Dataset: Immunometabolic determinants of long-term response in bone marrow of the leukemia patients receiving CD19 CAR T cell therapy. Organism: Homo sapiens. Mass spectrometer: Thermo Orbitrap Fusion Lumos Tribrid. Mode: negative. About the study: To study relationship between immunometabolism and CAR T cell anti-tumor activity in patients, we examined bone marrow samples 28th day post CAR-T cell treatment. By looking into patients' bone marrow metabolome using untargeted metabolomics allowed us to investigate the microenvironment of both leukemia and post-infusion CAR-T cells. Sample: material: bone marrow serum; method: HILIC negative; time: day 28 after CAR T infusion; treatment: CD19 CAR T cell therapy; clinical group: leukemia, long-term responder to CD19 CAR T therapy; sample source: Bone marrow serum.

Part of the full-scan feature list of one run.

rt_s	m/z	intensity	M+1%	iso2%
448	389.0351	1.3e6	12	-
448	272.0690	1.5e5	-	-
449	102.0276	1.3e6	-	-
449	117.0194	8.4e5	-	-
449	143.0261	7.5e5	10	-
449	391.0451	6.4e5	-	-
449	473.0481	3.8e5	17	-
449	475.0578	3.5e5	-	-
449	453.0760	3.1e5	-	-
449	555.0513	1.7e5	-	-
449	76.0483	1.5e5	-	-
449	557.0606	1.1e5	-	-
449	202.0413	1.0e5	-	-
449	282.0053	7.9e4	-	-
449	637.0549	6.7e4	-	-
449	260.0234	1.9e5	-	-
450	196.0614	1.7e5	-	-
450	143.9911	2.0e5	-	-
450	373.0106	1.6e5	-	-
450	305.0391	1.6e5	-	-
450	235.1214	1.3e5	-	-
450	201.0380	9.8e4	-	-
450	303.0340	9.2e4	-	-
451	633.0367	6.6e5	15	-
451	358.9950	1.4e5	-	-
451	180.0336	1.1e5	-	-
452	279.2330	2.0e5	-	-
452	129.0557	1.8e5	-	-
452	201.0200	1.3e5	-	-
452	321.0804	1.1e5	-	-
452	362.9820	9.0e4	-	-
452	194.9886	1.1e6	5	-
452	715.0401	2.3e5	26	-
452	177.0405	2.3e5	-	-
452	276.9917	2.0e5	-	-
452	291.0075	1.9e5	-	-
452	440.9982	1.4e5	-	-
452	156.9909	1.0e5	-	-
452	430.0684	9.0e4	-	-
452	348.0656	7.4e4	-	-
